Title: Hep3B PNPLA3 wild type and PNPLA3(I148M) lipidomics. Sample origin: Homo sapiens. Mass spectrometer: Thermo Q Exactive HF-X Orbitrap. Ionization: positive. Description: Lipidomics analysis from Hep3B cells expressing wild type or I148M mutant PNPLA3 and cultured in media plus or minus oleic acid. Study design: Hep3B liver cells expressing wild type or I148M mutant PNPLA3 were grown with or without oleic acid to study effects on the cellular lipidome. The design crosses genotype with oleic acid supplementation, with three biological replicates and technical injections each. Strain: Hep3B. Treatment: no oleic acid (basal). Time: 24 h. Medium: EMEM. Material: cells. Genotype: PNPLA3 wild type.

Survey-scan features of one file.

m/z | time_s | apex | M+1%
217.104 | 53 | 1.1e7 | 9
273.167 | 57 | 8.3e6 | 14
416.214 | 66 | 1.6e7 | 16
460.269 | 67 | 9.2e7 | -
432.238 | 67 | 3.7e7 | 27
415.211 | 70 | 5.9e7 | -
461.272 | 70 | 2.5e7 | 18
459.248 | 70 | 1.2e7 | 32
488.300 | 70 | 9.8e6 | 32
244.206 | 79 | 1.2e7 | 19
393.329 | 84 | 1.2e7 | 55
304.300 | 84 | 7.7e6 | 23
388.212 | 90 | 7.6e6 | 24
496.339 | 155 | 1.5e8 | 27
454.292 | 158 | 1.4e7 | 24
464.358 | 163 | 1.1e7 | 28
528.393 | 163 | 7.5e6 | -
529.399 | 164 | 1.1e8 | 29
522.355 | 164 | 3.0e7 | 29
487.352 | 167 | 1.3e7 | 26
524.371 | 239 | 1.6e8 | 30
546.353 | 240 | 7.0e6 | 30
482.324 | 244 | 2.4e7 | 27
391.284 | 347 | 6.6e7 | 28
413.266 | 347 | 3.9e7 | 26
803.543 | 347 | 3.2e7 | 53
429.240 | 347 | 1.7e7 | 24
454.292 | 347 | 1.2e7 | 28
436.342 | 348 | 2.1e7 | 28
701.619 | 373 | 1.9e7 | 48
681.650 | 375 | 9.3e6 | 46
681.650 | 397 | 9.2e6 | -
701.619 | 429 | 2.2e7 | 48
884.543 | 451 | 9.4e6 | 56
752.522 | 512 | 2.9e7 | 47
736.491 | 529 | 1.0e7 | 46
838.559 | 537 | 2.0e7 | 52
339.289 | 537 | 8.4e6 | 23
675.543 | 538 | 6.8e7 | 43
778.538 | 549 | 7.8e7 | 49
678.506 | 551 | 3.1e8 | 41
700.488 | 551 | 2.2e7 | 41
701.559 | 555 | 1.5e8 | 45
723.541 | 555 | 9.9e6 | 47
736.491 | 556 | 2.5e7 | 46
804.553 | 558 | 6.8e7 | 52
766.538 | 558 | 1.3e7 | 51
854.569 | 558 | 1.0e7 | 60
726.504 | 562 | 2.3e7 | 41
704.522 | 565 | 3.6e8 | 43
900.559 | 566 | 2.9e7 | 50
623.503 | 566 | 1.9e7 | 44
883.532 | 566 | 7.6e6 | 55
762.506 | 567 | 6.5e7 | 48
792.553 | 567 | 1.2e7 | 55
754.538 | 570 | 1.5e8 | 47
926.575 | 570 | 1.2e7 | 54
776.519 | 570 | 8.7e6 | 46
808.512 | 577 | 3.9e7 | 51
712.491 | 578 | 1.8e7 | 44
830.569 | 580 | 1.5e7 | 52
802.535 | 580 | 1.0e7 | 52
780.553 | 581 | 1.7e8 | 50
688.491 | 581 | 1.4e7 | 42
730.538 | 582 | 2.8e8 | 45
752.520 | 582 | 1.6e7 | 52
834.527 | 583 | 1.8e7 | 63
728.522 | 583 | 1.2e7 | -
859.532 | 586 | 3.1e7 | 51
876.559 | 587 | 9.1e7 | 51
599.503 | 587 | 7.5e7 | 44
689.559 | 588 | 1.4e8 | 42
788.522 | 588 | 7.1e6 | 51
738.506 | 589 | 8.3e7 | 46
856.585 | 590 | 1.1e7 | 52
902.575 | 592 | 1.0e8 | 51
625.519 | 593 | 7.0e7 | 45
885.548 | 593 | 3.1e7 | 52
756.553 | 596 | 1.6e8 | 47
792.553 | 597 | 2.1e7 | 49
734.496 | 598 | 1.3e7 | 44
784.512 | 599 | 2.4e7 | 53
778.535 | 600 | 8.2e6 | 47
692.522 | 602 | 9.7e7 | 43
714.506 | 602 | 2.3e7 | 47
810.527 | 605 | 1.9e7 | 50
818.569 | 605 | 1.5e7 | 56
750.507 | 605 | 9.8e6 | 44
780.553 | 608 | 9.0e8 | 49
802.535 | 608 | 3.3e7 | 50
1560.100 | 609 | 9.7e6 | 95
760.513 | 610 | 8.8e6 | 46
1024.677 | 611 | 2.3e7 | 59
718.538 | 612 | 1.3e8 | 43
776.522 | 613 | 1.6e7 | 44
806.569 | 615 | 2.9e8 | 52
828.551 | 615 | 1.0e7 | 65
738.506 | 618 | 1.7e8 | 46
597.487 | 618 | 7.8e6 | 39
768.553 | 620 | 4.6e7 | 48
764.522 | 623 | 1.8e8 | 49
601.519 | 623 | 1.2e7 | 43
878.575 | 623 | 1.2e7 | 51
623.503 | 624 | 7.0e6 | 47
902.575 | 627 | 1.1e7 | 52
702.651 | 627 | 7.8e6 | -
794.569 | 628 | 5.2e7 | 50
685.624 | 628 | 4.5e7 | 50
667.613 | 628 | 8.7e6 | 46
792.575 | 629 | 2.1e7 | 51
904.590 | 629 | 1.1e7 | 58
775.548 | 629 | 7.7e6 | 42
339.289 | 630 | 2.6e7 | 26
627.534 | 630 | 6.9e6 | 48
744.553 | 631 | 8.1e7 | 47
665.655 | 631 | 1.0e7 | -
786.528 | 635 | 1.1e7 | 54
890.575 | 635 | 1.0e7 | 49
725.556 | 636 | 3.3e7 | 46
752.522 | 636 | 2.3e7 | 53
613.519 | 636 | 8.6e6 | 36
703.575 | 638 | 1.3e9 | 45
1406.142 | 638 | 1.6e7 | 77
759.588 | 641 | 2.8e7 | 44
686.628 | 641 | 9.1e6 | -
570.547 | 642 | 4.0e7 | 36
770.569 | 643 | 3.2e7 | 48
1509.137 | 643 | 1.2e7 | 90
518.493 | 643 | 7.0e6 | 42
806.569 | 644 | 1.3e9 | 51
1612.131 | 644 | 1.8e7 | 108
685.624 | 644 | 1.8e7 | -
828.551 | 645 | 3.5e7 | 54
1512.099 | 647 | 3.5e7 | 88
738.646 | 650 | 7.5e7 | 48
728.520 | 650 | 6.9e7 | 44
1412.068 | 650 | 4.5e7 | 84
1538.115 | 650 | 1.1e7 | 102
706.538 | 650 | 1.3e9 | 43
832.584 | 650 | 2.2e8 | 53
369.351 | 650 | 1.5e7 | 31
754.535 | 654 | 3.1e7 | 43
1438.083 | 654 | 2.9e7 | 78
1470.052 | 655 | 1.7e7 | 92
764.522 | 656 | 6.9e8 | 49
623.503 | 656 | 2.4e7 | 49
1528.037 | 656 | 2.4e7 | 98
700.573 | 656 | 1.6e7 | 44
1496.068 | 657 | 4.3e7 | 100
1554.053 | 657 | 1.0e7 | 127
729.590 | 658 | 3.1e7 | 45
1464.099 | 659 | 6.5e7 | 90
732.553 | 660 | 2.4e9 | 45
1522.084 | 660 | 3.3e7 | 97
726.791 | 660 | 7.6e6 | -
738.383 | 660 | 7.5e6 | -
790.537 | 661 | 3.5e8 | 49
649.519 | 662 | 8.2e6 | 57
1548.099 | 663 | 7.6e6 | 86
1490.115 | 664 | 2.2e7 | 81
651.535 | 664 | 1.5e7 | 44
928.591 | 664 | 2.0e7 | 61
1572.100 | 664 | 8.6e6 | 87
1514.115 | 666 | 4.3e7 | 97
1540.131 | 667 | 2.4e7 | 93
782.569 | 668 | 1.6e9 | 49
1564.131 | 668 | 2.0e7 | 94
577.519 | 668 | 1.3e7 | 46
854.575 | 669 | 1.1e7 | 49
804.550 | 669 | 8.1e6 | 57
690.506 | 671 | 1.0e8 | 41
1590.148 | 671 | 1.1e7 | 73
880.590 | 672 | 1.5e7 | 62
603.534 | 672 | 1.4e7 | 44
549.487 | 672 | 8.3e6 | 43
808.584 | 674 | 5.3e8 | 52
836.543 | 676 | 1.4e8 | 53
705.590 | 677 | 2.1e7 | 47
575.503 | 677 | 7.1e6 | 39
716.522 | 678 | 1.1e8 | 45
1522.084 | 678 | 8.0e6 | 85
1548.101 | 678 | 7.7e6 | 98
1472.069 | 678 | 1.3e7 | 100
1456.037 | 678 | 7.1e6 | 82
740.522 | 679 | 5.9e8 | 46
599.503 | 679 | 2.9e7 | 47
1480.037 | 679 | 2.0e7 | 80
1498.084 | 680 | 2.1e7 | 91
1506.053 | 680 | 1.7e7 | 99
762.528 | 682 | 2.8e7 | 43
1517.135 | 682 | 1.4e7 | 54
758.569 | 683 | 1.1e9 | 47
904.590 | 685 | 2.4e8 | 53
887.564 | 685 | 7.2e7 | 51
1645.126 | 685 | 8.0e6 | 113
627.534 | 685 | 1.7e8 | 44
1653.095 | 685 | 2.1e7 | 100
1791.147 | 685 | 8.3e6 | 98
766.537 | 686 | 5.4e8 | 50
577.519 | 687 | 2.5e7 | 45
